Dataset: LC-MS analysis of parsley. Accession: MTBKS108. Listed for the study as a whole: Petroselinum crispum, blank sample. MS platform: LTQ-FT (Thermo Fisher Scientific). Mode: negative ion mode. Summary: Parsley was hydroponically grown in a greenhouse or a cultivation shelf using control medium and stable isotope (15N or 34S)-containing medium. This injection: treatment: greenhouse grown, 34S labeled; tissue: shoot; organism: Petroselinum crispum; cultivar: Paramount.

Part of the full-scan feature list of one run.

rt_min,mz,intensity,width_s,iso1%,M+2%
50.34,711.308,5.3e5,19,28,5
50.34,667.319,1.4e5,19,29,6
50.38,691.152,3.6e5,17,27,5
50.45,269.046,2.6e5,6,-,-
50.59,1167.249,2.3e5,28,57,22
50.63,935.283,1.3e5,19,39,8
50.67,1035.202,6.3e6,16,52,16
50.67,473.109,1.2e6,23,20,2
50.67,517.099,9.5e5,23,-,-
50.67,1253.250,2.8e5,21,61,25
50.67,776.152,1.6e5,14,81,-
50.67,1294.262,1.5e5,14,148,-
50.67,563.105,1.1e5,21,25,-
50.72,269.046,1.9e6,23,11,1
50.72,1283.261,1.2e5,16,55,24
50.76,765.152,4.0e5,36,32,7
50.83,575.141,1.1e5,21,26,-
50.87,965.331,2.4e5,14,46,12
50.91,501.162,2.8e5,18,19,-
50.95,493.229,5.1e5,13,19,2
50.95,447.224,2.7e5,13,17,2
50.95,553.215,1.3e5,15,22,6
50.99,709.177,1.9e5,14,35,6
51.20,1065.216,5.8e5,16,49,15
51.20,735.177,4.9e5,16,26,5
51.20,691.188,1.4e5,16,31,-
51.24,299.056,6.7e5,11,12,1
51.28,1095.224,1.0e6,16,50,16
51.28,635.256,2.9e5,16,23,4
51.32,677.172,5.0e5,18,27,5
51.35,675.267,3.5e5,16,33,5
51.35,1197.259,1.5e5,33,58,23
51.43,816.200,1.1e5,14,37,10
51.58,547.109,9.9e5,20,22,2
51.58,503.119,8.4e5,20,22,2
51.68,777.188,1.1e5,15,34,10
51.72,591.193,5.0e5,15,24,3
51.72,547.203,3.1e5,15,20,2
51.75,473.109,2.0e5,16,18,-
51.87,855.200,1.7e5,16,38,8
51.91,599.198,2.9e5,21,24,3
51.94,413.146,1.2e5,16,14,-
52.26,605.151,1.4e6,16,26,4
52.26,493.229,9.8e5,26,20,2
52.26,447.224,8.5e5,26,17,1
52.26,651.157,3.1e5,16,27,6
52.30,749.192,2.0e6,16,33,5
52.30,705.203,5.6e5,16,29,5
52.30,691.151,4.3e5,16,29,5
52.30,647.162,2.7e5,16,27,-
52.30,1197.426,1.6e5,14,62,23
52.41,423.224,4.9e5,13,16,1
52.41,469.229,3.2e5,13,19,-
52.45,907.288,1.1e5,18,44,13
52.55,719.218,1.1e6,13,35,6
52.63,693.166,1.2e6,16,29,5
52.63,649.177,4.7e5,16,27,5
52.75,883.230,2.6e5,22,39,11
52.83,663.157,1.1e5,12,25,6
52.92,825.188,2.3e5,15,34,8
53.12,533.177,1.3e5,15,25,3
53.16,795.176,5.4e5,17,37,8
53.16,751.188,1.6e5,15,34,8
53.24,847.230,1.5e5,17,37,7
53.45,447.224,2.3e5,17,18,-
53.45,493.229,2.1e5,17,21,2
53.83,633.145,1.0e6,15,27,4
53.83,589.156,5.2e5,15,26,3
53.95,423.224,1.4e5,12,16,-
54.08,623.198,1.3e5,17,29,4
54.32,653.150,1.0e6,17,33,5
54.48,805.218,1.9e6,17,39,10
54.48,761.229,3.9e5,17,36,8
54.56,593.130,1.4e5,15,27,5
54.56,633.183,1.3e5,12,24,5
54.81,577.287,1.5e5,12,25,3
54.93,649.140,6.0e5,10,27,5
54.93,605.152,2.9e5,10,25,4
54.93,507.188,2.2e5,17,23,3
54.97,623.140,2.8e6,17,29,5
54.97,1247.290,1.6e5,12,68,26
55.09,683.162,1.2e5,17,28,6
55.14,471.129,7.7e5,20,22,2
55.18,1081.413,2.0e5,33,53,17
55.68,653.151,2.7e5,14,31,5
55.68,949.335,2.5e5,17,48,12
55.76,745.236,1.5e5,17,33,9
55.76,577.287,1.2e5,14,26,-
55.84,615.172,4.1e6,21,30,4
55.88,513.140,1.5e6,25,25,2
55.88,1173.309,8.4e5,14,59,19
55.99,557.130,8.6e6,25,28,5
55.99,1115.267,1.5e6,20,59,21
56.02,559.146,1.4e5,18,24,4
56.14,1029.269,2.9e5,16,50,16
56.18,471.130,6.8e5,23,22,2
56.34,1167.415,1.6e5,15,56,20
56.63,1294.466,1.7e5,13,55,23
56.63,1231.855,1.4e5,15,33,-
56.63,615.144,1.2e5,22,35,10
56.67,615.171,2.7e7,24,32,7
56.67,1231.348,9.5e6,20,68,27
56.67,678.288,1.6e5,15,38,6
56.67,1335.363,1.4e5,17,62,27
56.70,615.157,1.6e5,23,26,18
56.70,616.161,1.2e5,18,24,-
56.70,719.184,1.2e5,17,44,10
56.70,1231.294,1.1e5,20,106,-
56.77,1087.312,8.7e5,15,53,21
56.81,557.113,1.2e5,42,-,-
56.84,1173.260,2.2e5,17,68,25
56.84,469.151,2.0e5,52,28,-
56.87,1173.307,8.7e6,10,61,22
56.87,471.130,1.1e6,23,18,2
56.90,1029.270,1.3e6,17,53,19
56.90,1423.362,1.4e5,11,153,-
56.93,959.321,1.1e5,13,67,-
57.12,1115.265,2.6e7,25,59,21
57.12,557.130,2.1e7,34,25,-
57.12,1115.771,2.1e5,23,30,-
57.16,1394.340,5.7e5,25,155,-
57.16,349.093,1.5e5,24,-,-
57.19,513.140,5.8e6,32,24,2
57.19,1115.218,4.9e5,27,36,21
57.19,1115.195,2.0e5,27,-,-
57.56,831.235,3.7e5,14,39,9
57.81,801.203,1.2e5,21,37,10
58.17,833.251,1.1e5,16,34,9
58.25,925.480,1.8e5,13,48,13
58.64,471.129,9.2e5,18,22,2
58.77,733.197,1.1e6,18,34,6
58.77,689.208,4.5e5,18,30,6
59.28,615.171,6.0e5,21,29,4
59.33,933.318,1.3e5,16,53,15
59.51,689.208,1.3e5,16,30,6
59.86,1115.263,2.6e5,93,-,-
59.86,981.304,1.7e5,16,54,14
59.91,513.140,5.9e5,24,25,-
59.95,557.130,5.4e5,27,26,3
60.49,1116.268,1.4e5,93,31,-
60.58,1029.267,1.8e5,81,52,18
61.94,855.385,2.0e5,14,38,8
63.46,1034.489,1.3e5,26,49,14
64.33,926.446,4.8e5,14,44,10
64.33,924.452,2.0e5,14,46,-
64.38,1004.478,1.9e5,31,44,11
65.60,693.333,6.3e5,17,33,6
65.60,647.328,1.4e5,17,29,5
72.15,721.364,1.9e6,20,37,9
72.15,675.360,3.8e5,20,34,6
72.99,824.543,1.8e5,159,48,-
73.34,531.281,1.2e6,19,26,3
73.34,485.276,1.7e5,19,22,2
73.47,737.353,1.6e5,15,40,8
73.51,721.364,3.0e5,18,32,7
73.67,251.071,2.9e6,24,9,1
74.03,293.176,1.1e5,8,-,-
74.17,293.176,5.6e5,11,12,1
74.25,587.359,1.2e5,16,35,5
75.00,474.262,1.7e5,17,20,2
75.44,562.315,1.2e5,21,26,3
75.97,727.239,7.8e5,20,43,10
76.21,641.354,1.5e5,60,33,-
76.40,723.380,3.9e5,20,34,7
76.40,677.375,1.1e5,20,32,6
76.73,562.315,3.9e5,23,26,3
77.94,723.380,1.1e5,17,31,7
78.04,533.297,1.5e5,20,27,3
78.41,476.278,6.7e5,22,22,2
79.49,653.375,2.8e5,23,32,5
79.54,699.380,8.6e5,23,34,7
79.72,476.278,9.2e5,22,22,2
80.31,824.543,3.5e5,471,48,-
80.60,564.330,9.8e5,26,28,4
81.13,513.307,1.3e5,20,26,3
81.18,559.312,6.1e5,20,29,4
81.42,699.380,1.7e5,21,32,5
82.06,564.330,1.7e6,22,28,4
82.06,504.310,1.6e5,25,25,2
82.06,1083.664,1.1e5,19,59,17
82.37,559.312,3.0e5,22,28,3
83.17,431.244,1.3e6,26,23,2
83.61,452.278,1.3e6,25,19,1
83.61,905.563,1.3e5,16,36,8
84.03,431.244,2.0e5,26,24,2
84.79,741.406,1.2e5,21,39,7
86.28,561.328,1.4e5,21,28,3
87.13,540.330,1.5e6,28,26,4
87.13,480.310,1.7e5,31,20,1
87.13,1035.663,1.2e5,23,49,13
92.03,915.495,2.3e5,48,48,12
92.03,869.489,1.9e5,57,-,-
95.23,679.406,1.1e6,41,39,9
95.42,725.412,7.6e5,29,41,9
95.92,737.411,3.2e5,24,40,9
99.47,919.520,1.4e5,26,56,15
99.47,681.421,1.2e5,38,38,7
100.16,821.469,4.6e5,14,48,11
100.64,707.437,5.0e5,24,39,8
100.73,753.443,7.1e5,21,43,10
